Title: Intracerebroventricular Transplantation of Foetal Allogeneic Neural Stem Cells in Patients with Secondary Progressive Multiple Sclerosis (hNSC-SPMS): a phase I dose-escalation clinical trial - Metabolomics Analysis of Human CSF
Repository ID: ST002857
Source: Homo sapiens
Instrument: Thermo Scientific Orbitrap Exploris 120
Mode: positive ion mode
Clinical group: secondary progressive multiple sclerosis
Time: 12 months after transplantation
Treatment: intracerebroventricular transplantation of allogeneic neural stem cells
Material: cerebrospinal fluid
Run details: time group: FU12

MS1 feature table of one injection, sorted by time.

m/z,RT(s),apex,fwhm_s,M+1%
562.8925,38,1.2e5,1,-
908.3293,38,1.2e5,1,-
316.9707,38,7.7e4,1,-
360.9273,38,7.4e4,1,-
509.0197,38,7.4e4,1,-
850.8376,38,4.7e5,1,44
918.8252,38,3.4e5,1,62
298.1874,38,3.1e5,2,-
749.3574,38,3.1e5,1,33
177.9961,38,2.8e5,2,-
715.3640,38,2.4e5,1,95
727.8637,38,2.2e5,2,-
851.3389,38,2.2e5,1,95
646.8757,38,2.0e5,1,54
885.3335,38,2.0e5,1,48
681.3702,38,1.9e5,1,-
806.3479,38,1.8e5,1,94
919.3263,38,1.7e5,1,127
156.0421,38,1.4e5,2,-
288.9182,38,1.4e5,2,-
185.1148,38,1.1e5,2,-
714.8629,39,5.6e5,1,41
782.8503,39,5.3e5,2,49
288.9223,39,5.3e5,2,-
395.0391,39,1.9e5,1,-
824.8316,39,1.5e5,1,-
337.0750,39,1.4e5,4,-
576.8442,39,1.4e5,1,-
892.8189,39,1.4e5,1,-
152.9471,39,1.1e5,1,-
760.3553,39,7.5e5,1,-
907.3277,39,7.3e5,1,123
873.3341,39,7.3e5,1,59
794.3492,39,6.3e5,1,124
862.3361,39,6.2e5,1,129
692.3678,39,6.0e5,2,92
896.3301,39,5.9e5,1,63
293.2087,39,5.5e5,4,21
185.0420,39,5.4e5,4,-
828.3426,39,5.3e5,2,86
658.3744,39,5.1e5,1,-
801.8349,39,4.8e5,1,-
365.1934,39,4.6e5,4,-
699.8542,39,4.4e5,1,-
767.8411,39,3.9e5,1,-
220.9345,39,3.9e5,2,-
964.3173,39,3.9e5,1,-
411.0937,39,3.8e5,4,-
665.8608,39,3.6e5,1,-
628.8581,39,3.5e5,1,-
169.0947,39,3.5e5,2,-
424.8967,39,3.4e5,1,-
869.8226,39,3.2e5,1,-
560.8714,39,2.8e5,1,-
764.8325,39,2.7e5,1,-
903.8162,39,2.5e5,1,-
463.0265,39,2.5e5,1,-
696.8456,39,2.1e5,1,-
937.8091,39,2.1e5,1,-
531.0137,39,2.1e5,1,-
900.8071,39,1.9e5,1,-
832.8206,39,1.8e5,1,-
319.2244,39,1.7e5,4,-
383.2042,39,1.7e5,4,-
870.3235,39,1.0e5,1,-
650.8506,39,7.8e5,1,-
812.8316,39,7.7e5,1,-
846.8255,39,7.7e5,1,-
582.8629,39,7.4e5,1,-
270.9777,39,7.2e5,2,-
310.9129,39,6.3e5,1,-
941.3215,39,6.2e5,1,15
718.8380,39,6.2e5,1,-
880.8192,39,6.1e5,1,-
786.8253,39,5.4e5,1,-
733.8481,39,4.9e5,1,-
601.3843,39,4.7e5,1,49
914.8129,39,4.2e5,1,-
327.0517,39,4.1e5,2,-
854.8129,39,4.1e5,1,-
608.8693,39,3.8e5,1,-
381.2976,39,3.7e5,4,-
631.8676,39,3.4e5,1,-
707.1696,39,3.3e5,4,49
948.8071,39,3.2e5,1,-
492.8839,39,2.9e5,1,-
244.9236,39,2.9e5,1,-
146.1652,39,2.9e5,4,-
321.2400,39,2.9e5,3,-
745.3465,39,2.8e5,1,53
677.3587,39,2.7e5,1,-
259.0641,39,2.5e5,2,-
291.1931,39,2.4e5,2,-
922.8000,39,2.2e5,1,-
813.3341,39,2.2e5,1,-
356.9100,39,2.0e5,1,-
779.3396,39,1.8e5,1,100
166.0475,39,1.4e5,4,-
636.1488,39,1.3e5,4,-
567.3904,39,1.2e5,1,-
